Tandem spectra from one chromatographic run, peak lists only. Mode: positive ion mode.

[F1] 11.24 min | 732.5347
99.0843 (50), 117.0951 (92), 157.1249 (48), 175.1362 (84), 186.1267 (47), 233.1770 (51), 366.2328 (58), 380.2491 (57), 389.2531 (69), 395.2526 (80), 409.2683 (88), 419.2625 (73), 424.2732 (89), 431.2815 (44), 438.2911 (95), 438.7895 (46), 447.2932 (79), 453.2948 (100), 453.7976 (57), 460.3036 (44), 467.3150 (72), 477.3044 (62), 482.3152 (89), 482.8195 (54), 496.3303 (65), 505.3369 (76), 511.3380 (75), 535.3475 (46), 540.3591 (61), 563.3783 (72), 569.3782 (49), 593.3881 (51), 621.4171 (85), 651.4312 (62), 679.4625 (81), 709.4713 (76)

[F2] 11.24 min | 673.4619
87.0486 (44), 89.0663 (39), 99.0849 (64), 108.0893 (58), 115.0786 (49), 117.0949 (100), 133.0906 (67), 157.1278 (74), 166.1298 (33), 175.1362 (67), 177.1156 (43), 233.1782 (56), 389.2444 (62), 410.2565 (35), 424.2681 (31), 447.2884 (55), 453.2905 (40), 467.3139 (33), 482.3164 (36), 483.3062 (34), 490.3117 (34), 497.3193 (31), 505.3386 (69), 541.3435 (35), 548.3664 (39), 563.3755 (57), 576.3899 (31), 585.3700 (30), 620.4148 (32), 621.4202 (51), 669.9407 (46), 670.2055 (31), 670.4451 (63), 670.9427 (73), 671.1954 (39), 671.4509 (39)

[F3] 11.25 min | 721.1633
99.0854 (3), 117.0955 (5), 175.1369 (4), 233.1769 (3), 351.2287 (3), 373.2382 (3), 375.2368 (4), 380.2504 (4), 389.2519 (5), 402.2627 (4), 409.2692 (5), 431.2831 (5), 433.2776 (4), 438.2917 (6), 438.7930 (3), 447.2945 (6), 460.3038 (5), 460.8065 (3), 467.3100 (6), 467.8128 (3), 489.3239 (6), 489.8269 (3), 491.3202 (5), 496.3333 (3), 496.8317 (3), 505.3353 (5), 518.3487 (4), 525.3542 (3), 547.3690 (3), 549.3660 (3), 563.3804 (4), 607.4042 (3), 621.4191 (4), 665.4479 (4), 679.4622 (6), 721.1638 (100)

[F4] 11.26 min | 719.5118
99.0838 (40), 115.0793 (50), 117.0952 (100), 157.1255 (52), 175.1360 (73), 233.1775 (62), 373.2381 (43), 375.2378 (43), 380.2505 (41), 389.2523 (66), 402.2628 (83), 409.2693 (79), 431.2799 (84), 431.7851 (44), 433.2805 (67), 438.2912 (70), 447.2945 (93), 460.3030 (77), 467.3123 (80), 489.3238 (71), 491.3207 (67), 496.3324 (50), 496.8352 (45), 505.3369 (77), 518.3468 (54), 518.8503 (48), 525.3563 (53), 547.3651 (49), 549.3632 (50), 563.3766 (68), 607.4036 (54), 621.4175 (79), 665.4442 (65), 679.4648 (91), 716.4904 (41), 716.8287 (39)

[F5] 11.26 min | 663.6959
117.0949 (6), 133.0901 (9), 226.9552 (5), 366.2303 (4), 403.2540 (4), 410.2671 (4), 424.2733 (5), 425.2607 (4), 432.2778 (6), 446.2857 (5), 447.2890 (5), 461.2938 (6), 468.3020 (5), 475.3039 (6), 475.8123 (5), 482.3162 (4), 483.3066 (4), 490.3078 (6), 505.3281 (4), 511.3383 (6), 519.3375 (5), 533.3463 (7), 548.3521 (5), 548.8593 (4), 555.3712 (4), 570.3695 (4), 591.3937 (4), 649.4276 (4), 657.4385 (5), 660.4435 (6), 663.6945 (100)

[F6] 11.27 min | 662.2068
117.0964 (60), 133.0906 (59), 157.1246 (57), 175.1365 (73), 177.1149 (48), 226.9556 (59), 381.2404 (47), 410.2581 (49), 425.2646 (51), 432.2711 (65), 446.2916 (70), 446.7882 (49), 447.2706 (53), 454.2882 (54), 468.3048 (53), 475.3047 (75), 476.3022 (47), 504.3321 (50), 525.3428 (51), 533.3488 (81), 541.3499 (75), 548.3597 (100), 555.3579 (72), 563.3680 (59), 581.3652 (48), 592.3840 (49), 599.3915 (48), 599.9017 (47), 621.4118 (58), 653.4133 (48), 659.6866 (73), 660.1899 (73), 660.4318 (47)

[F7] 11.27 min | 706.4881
87.0493 (3), 115.0787 (4), 117.0948 (7), 157.1248 (3), 175.1353 (5), 186.1279 (4), 233.1772 (4), 342.2246 (4), 380.2486 (6), 389.2526 (8), 409.2703 (10), 409.7713 (3), 438.2905 (9), 438.7929 (6), 447.2957 (12), 467.3145 (8), 467.8153 (5), 496.3330 (8), 496.8350 (4), 505.3374 (9), 525.3547 (6), 525.8512 (4), 554.3731 (6), 554.8772 (4), 563.3765 (6), 583.3937 (4), 621.4166 (9), 679.4626 (7), 680.4653 (4), 686.8059 (25), 687.1393 (25), 687.4786 (16), 687.8105 (6), 703.2301 (5), 703.4824 (5), 706.4871 (100)

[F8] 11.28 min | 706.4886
115.0793 (3), 117.0952 (6), 175.1357 (5), 186.1271 (6), 233.1782 (4), 313.2017 (3), 331.2126 (3), 351.2281 (4), 371.2437 (3), 380.2477 (7), 389.2532 (9), 409.2714 (12), 409.7701 (4), 438.2904 (10), 438.7934 (4), 447.2956 (12), 467.3107 (9), 467.8135 (5), 496.3322 (10), 496.8335 (5), 505.3372 (10), 525.3580 (6), 525.8571 (4), 554.3748 (3), 563.3774 (6), 583.3936 (4), 621.4199 (8), 679.4637 (11), 680.4639 (3), 686.8062 (20), 687.1395 (21), 687.4755 (11), 687.8104 (6), 703.2278 (4), 703.4807 (5), 706.4888 (100)

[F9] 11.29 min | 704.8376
87.0490 (15), 99.0847 (13), 117.0947 (32), 157.1257 (19), 175.1364 (23), 186.1271 (16), 233.1779 (19), 371.2437 (14), 380.2491 (27), 389.2549 (27), 409.2682 (26), 429.2878 (14), 438.2895 (35), 438.7912 (17), 447.2959 (38), 467.3120 (31), 467.8136 (14), 496.3311 (29), 496.8334 (13), 505.3361 (38), 525.3544 (22), 525.8551 (14), 554.3753 (14), 554.8766 (13), 563.3790 (27), 621.4214 (34), 679.4657 (35), 680.4678 (18), 686.8065 (47), 687.1414 (46), 687.4762 (25), 701.4815 (74), 701.8167 (100), 702.1482 (53), 702.4854 (38), 703.2278 (23)

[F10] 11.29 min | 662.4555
87.0496 (42), 89.0652 (42), 117.0954 (100), 133.0907 (62), 175.1355 (63), 226.9539 (42), 403.2552 (40), 417.2684 (46), 435.2590 (41), 447.2865 (52), 453.2941 (47), 461.2860 (47), 461.7940 (38), 463.2900 (40), 475.3094 (47), 482.3157 (53), 490.3167 (46), 504.3308 (66), 511.3364 (44), 519.3394 (49), 525.3593 (43), 533.3495 (42), 534.3472 (49), 540.3611 (51), 548.3612 (40), 555.3551 (41), 563.3734 (51), 567.3394 (52), 621.4033 (49), 642.4339 (41), 659.6864 (63)

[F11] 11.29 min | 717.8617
117.0952 (79), 157.1260 (57), 175.1358 (67), 233.1780 (47), 373.2408 (50), 375.2377 (58), 380.2481 (52), 389.2529 (73), 402.2626 (89), 409.2710 (87), 409.7753 (38), 431.2834 (92), 431.7872 (46), 433.2780 (71), 438.2924 (100), 438.7923 (47), 447.2954 (84), 460.3037 (88), 460.8041 (40), 467.3121 (79), 467.8150 (42), 489.3250 (97), 489.8266 (51), 491.3232 (66), 496.3319 (68), 505.3352 (73), 518.3469 (77), 525.3542 (46), 547.3660 (55), 549.3642 (52), 563.3807 (62), 576.3884 (37), 607.4026 (59), 621.4200 (67), 665.4474 (72), 679.4623 (78)

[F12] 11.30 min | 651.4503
99.0852 (41), 117.0949 (37), 133.0898 (75), 175.1355 (40), 381.2416 (35), 391.2354 (48), 395.2546 (37), 410.2600 (36), 424.2729 (38), 438.2945 (39), 446.2898 (49), 468.2937 (39), 475.3123 (61), 490.3142 (42), 507.3153 (36), 511.3383 (48), 526.3431 (35), 533.3458 (69), 540.3544 (44), 569.3857 (37), 577.3731 (42), 577.8790 (40), 584.8863 (48), 606.4016 (36), 648.4365 (79), 648.9277 (58), 649.1798 (61), 649.4337 (100), 649.9324 (35)

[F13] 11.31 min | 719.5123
99.0850 (33), 115.0795 (28), 117.0948 (100), 157.1258 (41), 175.1365 (59), 233.1766 (35), 373.2393 (48), 375.2383 (48), 380.2487 (51), 389.2523 (54), 402.2625 (58), 409.2701 (52), 431.2840 (70), 433.2790 (60), 438.2904 (70), 438.7920 (33), 447.2934 (77), 460.3010 (66), 460.8082 (36), 467.3108 (71), 489.3241 (77), 489.8272 (31), 491.3228 (54), 496.3336 (60), 496.8334 (34), 505.3360 (73), 518.3452 (46), 525.3519 (45), 547.3627 (37), 549.3618 (51), 554.3741 (32), 563.3769 (64), 607.4034 (44), 621.4188 (71), 665.4478 (58), 679.4615 (70)

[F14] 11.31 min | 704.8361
115.0787 (26), 117.0949 (63), 157.1245 (27), 175.1359 (56), 186.1269 (46), 233.1778 (29), 313.2021 (37), 351.2280 (34), 380.2481 (57), 389.2522 (75), 409.2685 (83), 409.7707 (30), 438.2901 (82), 438.7911 (36), 447.2949 (100), 448.2979 (26), 467.3129 (81), 467.8142 (46), 496.3322 (82), 496.8346 (39), 505.3365 (81), 525.3536 (51), 554.3760 (43), 563.3768 (65), 583.3950 (30), 621.4192 (85), 622.4260 (26), 679.4615 (82), 680.4689 (29), 686.8056 (52), 687.1418 (42), 687.4713 (32), 701.4800 (66), 701.8176 (93), 702.1515 (64), 703.2337 (28)

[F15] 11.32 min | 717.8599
117.0956 (88), 157.1260 (48), 175.1368 (71), 186.1278 (51), 233.1780 (42), 313.2008 (46), 373.2405 (44), 375.2385 (66), 380.2488 (63), 389.2523 (74), 402.2601 (69), 409.2695 (64), 431.2817 (95), 431.7858 (42), 433.2785 (85), 438.2916 (87), 438.7907 (45), 447.2949 (100), 460.3036 (96), 460.8068 (53), 467.3122 (93), 489.3245 (95), 489.8260 (46), 491.3208 (64), 496.3321 (58), 505.3369 (85), 518.3458 (70), 518.8456 (44), 525.3545 (55), 547.3671 (58), 549.3615 (49), 563.3758 (58), 607.4039 (67), 621.4221 (76), 665.4471 (73), 679.4603 (94)

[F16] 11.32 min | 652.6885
117.0953 (3), 133.0912 (5), 388.2433 (3), 389.2464 (3), 395.2557 (3), 410.2606 (5), 417.2717 (4), 419.2683 (3), 425.2693 (3), 432.2777 (3), 439.2800 (3), 446.2924 (4), 453.2951 (4), 453.7970 (3), 454.2916 (3), 468.3004 (3), 475.3049 (4), 482.3164 (4), 490.3133 (3), 497.3250 (4), 504.3315 (4), 505.3288 (3), 511.3391 (3), 512.3369 (3), 519.3320 (4), 533.3506 (5), 540.3539 (3), 541.3519 (3), 562.3723 (4), 563.3694 (3), 577.3724 (3), 584.3871 (3), 606.3954 (3), 649.4286 (5), 652.6887 (100)

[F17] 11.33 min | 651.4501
89.0649 (58), 115.0797 (59), 117.0955 (50), 175.1385 (50), 363.2057 (47), 389.2483 (46), 395.2606 (65), 410.2609 (44), 417.2671 (60), 424.2697 (48), 453.2938 (61), 475.8011 (44), 482.3170 (51), 483.3029 (45), 496.3373 (43), 504.3252 (63), 505.3313 (45), 511.3374 (44), 512.3232 (45), 519.3372 (55), 519.8415 (46), 525.3536 (49), 526.3400 (72), 533.3584 (52), 541.8488 (43), 555.3637 (54), 562.3747 (57), 598.3992 (47), 606.4056 (52), 637.4183 (61), 648.4390 (100), 648.9325 (67), 649.1830 (54), 649.4296 (97)

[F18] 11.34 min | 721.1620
117.0952 (5), 175.1355 (3), 186.1280 (2), 373.2394 (3), 375.2356 (3), 380.2486 (3), 389.2512 (4), 402.2610 (4), 409.2694 (4), 431.2817 (5), 431.7819 (2), 433.2772 (4), 438.2884 (5), 438.7903 (2), 447.2928 (5), 460.3016 (5), 460.8040 (2), 467.3101 (5), 489.3222 (5), 489.8236 (2), 491.3213 (4), 496.3316 (4), 505.3351 (4), 518.3457 (4), 518.8452 (2), 525.3540 (3), 547.3651 (3), 549.3607 (3), 554.3710 (2), 563.3754 (3), 576.3860 (2), 607.4026 (3), 621.4189 (4), 665.4467 (4), 679.4614 (4), 721.1624 (100)

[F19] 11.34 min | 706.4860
117.0950 (5), 157.1070 (2), 157.1252 (2), 175.1358 (4), 186.1271 (4), 233.1768 (3), 313.2006 (3), 342.2202 (2), 351.2268 (3), 371.2434 (3), 380.2486 (6), 380.7474 (2), 389.2523 (7), 409.2680 (9), 409.7705 (3), 438.2902 (9), 438.7909 (4), 447.2936 (9), 448.2983 (2), 467.3098 (9), 467.8119 (5), 496.3317 (8), 496.8318 (4), 505.3367 (8), 525.3528 (5), 525.8548 (3), 554.3730 (4), 554.8748 (3), 563.3776 (7), 583.3940 (3), 621.4203 (7), 622.4213 (3), 679.4616 (8), 680.4644 (3), 687.1384 (2), 706.4866 (100)

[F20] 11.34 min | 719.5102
117.0948 (90), 157.1245 (46), 175.1354 (74), 186.1271 (44), 233.1772 (42), 351.2262 (33), 373.2398 (43), 375.2372 (58), 380.2480 (44), 389.2516 (53), 402.2599 (57), 402.7623 (33), 409.2677 (60), 431.2812 (78), 431.7845 (39), 433.2784 (83), 438.2906 (72), 447.2956 (100), 460.3040 (83), 460.8034 (36), 467.3101 (69), 467.8102 (41), 489.3246 (84), 489.8259 (42), 491.3190 (63), 496.3300 (62), 505.3348 (85), 518.3456 (52), 525.3547 (40), 547.3637 (55), 549.3602 (54), 563.3781 (73), 607.4016 (58), 621.4183 (70), 665.4432 (63), 679.4601 (82)

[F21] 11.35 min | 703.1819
117.0944 (60), 157.1067 (22), 157.1249 (26), 175.1357 (38), 186.1275 (28), 313.2013 (27), 331.2091 (25), 351.2269 (26), 371.2422 (27), 380.2477 (77), 380.7505 (23), 389.2527 (68), 409.2693 (80), 409.7700 (34), 438.2901 (100), 438.7892 (41), 447.2940 (89), 467.3096 (99), 467.8118 (35), 496.3314 (69), 496.8344 (38), 505.3348 (82), 525.3524 (51), 525.8538 (35), 554.3724 (35), 554.8751 (26), 563.3782 (71), 564.3829 (22), 583.3944 (27), 621.4191 (76), 679.4614 (78), 680.4636 (33), 699.9699 (29), 700.2156 (48), 700.4692 (37), 700.7178 (23)

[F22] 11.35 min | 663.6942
99.0834 (5), 117.0931 (6), 133.0894 (5), 175.1367 (7), 226.9520 (7), 233.1755 (4), 371.2455 (4), 402.2667 (5), 409.2706 (4), 431.2770 (4), 432.2725 (4), 437.2378 (4), 438.2885 (8), 446.2880 (4), 447.2814 (5), 454.2787 (4), 467.3067 (5), 468.3025 (4), 489.3096 (4), 496.3298 (7), 497.3244 (4), 505.3305 (5), 511.3359 (4), 518.3391 (5), 525.3514 (4), 525.8536 (4), 540.3544 (4), 554.3669 (6), 555.3700 (5), 569.3793 (3), 607.3924 (4), 621.4090 (4), 663.6941 (100)

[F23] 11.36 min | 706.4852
117.0946 (6), 157.1073 (2), 157.1240 (2), 175.1352 (4), 186.1265 (3), 233.1765 (2), 313.2001 (3), 331.2124 (3), 351.2257 (3), 371.2408 (3), 380.2474 (6), 380.7487 (3), 389.2516 (7), 409.2679 (9), 409.7703 (4), 438.2891 (9), 438.7901 (4), 447.2933 (8), 448.2963 (2), 467.3107 (9), 467.8104 (5), 496.3312 (8), 496.8319 (3), 505.3329 (7), 506.3391 (2), 525.3518 (5), 525.8536 (3), 554.3735 (4), 554.8726 (3), 563.3757 (7), 583.3952 (3), 621.4172 (7), 622.4217 (3), 679.4592 (8), 680.4621 (3), 706.4854 (100)

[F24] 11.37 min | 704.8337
115.0795 (20), 117.0948 (64), 157.1078 (29), 157.1247 (25), 175.1359 (52), 186.1266 (33), 233.1776 (33), 313.1996 (32), 331.2112 (22), 342.2206 (19), 351.2270 (29), 371.2416 (27), 380.2473 (49), 380.7473 (21), 389.2513 (72), 409.2674 (67), 409.7709 (30), 438.2886 (82), 438.7896 (35), 447.2928 (100), 448.2981 (21), 467.3101 (89), 467.8116 (42), 496.3315 (76), 496.8327 (38), 505.3343 (80), 525.3514 (54), 525.8552 (36), 554.3730 (33), 563.3758 (75), 564.3765 (20), 583.3926 (24), 621.4183 (88), 622.4233 (29), 679.4595 (88), 680.4661 (37)

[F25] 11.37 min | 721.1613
117.0944 (4), 157.1238 (2), 175.1358 (3), 373.2401 (2), 375.2372 (2), 380.2466 (3), 389.2511 (3), 402.2609 (4), 409.2685 (4), 431.2822 (4), 431.7834 (2), 433.2770 (3), 438.2873 (4), 438.7919 (2), 447.2932 (4), 460.3030 (4), 460.8047 (2), 467.3089 (4), 467.8112 (2), 489.3225 (4), 489.8222 (3), 491.3176 (3), 496.3308 (4), 496.8334 (2), 505.3351 (4), 518.3453 (3), 525.3525 (2), 547.3634 (3), 549.3613 (3), 563.3777 (3), 576.3862 (2), 607.4006 (2), 621.4179 (4), 665.4423 (3), 679.4605 (4), 721.1609 (100)

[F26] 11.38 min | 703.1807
117.0943 (65), 157.1069 (27), 175.1352 (45), 186.1262 (35), 233.1774 (30), 313.2000 (30), 331.2100 (24), 351.2273 (29), 371.2404 (29), 380.2483 (61), 380.7479 (26), 389.2509 (74), 409.2688 (91), 409.7702 (41), 438.2887 (94), 438.7895 (39), 447.2937 (95), 467.3102 (100), 467.8113 (39), 496.3308 (82), 496.8324 (39), 505.3350 (85), 525.3513 (62), 525.8525 (31), 554.3715 (46), 554.8718 (26), 563.3763 (78), 583.3956 (29), 621.4172 (79), 622.4222 (27), 679.4595 (94), 680.4619 (34), 699.9661 (33), 700.2160 (47), 700.4683 (43), 700.7170 (29)

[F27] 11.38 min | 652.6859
117.0942 (6), 133.0877 (4), 175.1351 (3), 177.1164 (3), 226.9544 (3), 381.2355 (3), 389.2321 (3), 402.2633 (3), 409.2643 (3), 417.2600 (3), 419.2618 (3), 425.2686 (3), 438.2917 (3), 438.7910 (2), 447.2867 (3), 460.2998 (3), 467.3103 (4), 482.3127 (2), 483.3079 (2), 505.3303 (3), 518.3457 (3), 519.3350 (2), 525.3487 (5), 548.3522 (3), 548.8594 (2), 554.3716 (6), 556.3512 (2), 585.3778 (3), 605.3954 (2), 613.4076 (3), 649.4337 (3), 652.6843 (100)

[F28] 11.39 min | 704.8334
117.0947 (66), 157.1068 (25), 157.1253 (31), 175.1361 (57), 186.1268 (41), 233.1762 (35), 313.2002 (39), 331.2093 (25), 351.2249 (31), 371.2414 (31), 380.2470 (64), 380.7492 (24), 389.2513 (69), 409.2676 (82), 409.7691 (43), 429.2834 (23), 438.2885 (100), 438.7902 (41), 447.2923 (100), 448.2946 (28), 467.3107 (94), 467.8093 (40), 496.3299 (85), 496.8334 (39), 505.3352 (98), 525.3514 (63), 525.8533 (38), 554.3735 (47), 563.3762 (78), 564.3808 (25), 583.3922 (33), 583.8984 (25), 621.4183 (92), 622.4210 (34), 679.4598 (99), 680.4623 (41)

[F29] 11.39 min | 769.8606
99.0841 (3), 117.0942 (5), 157.1248 (4), 175.1347 (3), 380.2496 (2), 388.2438 (3), 389.2516 (3), 405.2469 (3), 409.2669 (3), 417.2659 (4), 438.2905 (4), 446.2872 (5), 447.2927 (4), 460.3014 (3), 463.2894 (3), 467.3115 (2), 475.3064 (4), 475.8089 (3), 496.3312 (3), 504.3293 (3), 505.3339 (3), 525.3549 (3), 533.3495 (3), 533.8523 (2), 562.3685 (3), 563.3771 (3), 591.3901 (3), 621.4177 (3), 679.4620 (4), 720.8262 (3), 721.1598 (3), 721.4993 (3), 737.5001 (4), 753.4996 (3), 767.5169 (2), 769.8595 (100)

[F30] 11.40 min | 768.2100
99.0849 (68), 115.0771 (42), 117.0950 (100), 157.1255 (59), 175.1356 (84), 186.1269 (69), 233.1764 (59), 380.2463 (54), 388.2438 (68), 389.2512 (57), 405.2476 (50), 409.2693 (48), 417.2633 (56), 438.2905 (52), 446.2897 (82), 447.2940 (70), 467.3062 (44), 475.3083 (72), 496.3304 (62), 504.3294 (68), 505.3360 (64), 525.3524 (56), 533.3456 (59), 562.3699 (52), 563.3778 (60), 591.3865 (55), 620.4159 (44), 621.4217 (62), 637.4127 (47), 679.4579 (74), 695.4518 (41), 720.8271 (46), 721.1578 (49), 737.4993 (66), 738.5052 (43), 753.4966 (48)

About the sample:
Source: Mus musculus
Instrument: impact
Study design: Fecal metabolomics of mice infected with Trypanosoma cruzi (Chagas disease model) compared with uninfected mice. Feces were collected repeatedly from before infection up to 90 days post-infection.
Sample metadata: infection phase: pre; extract: 50% methanol; material: feces; health: healthy; method: LC-MS C18 positive ESI, maXis Impact; latitude and longitude as deposited: 32.84 N, 117.26 W; time: day 0 post-infection; treatment: uninfected control
MassIVE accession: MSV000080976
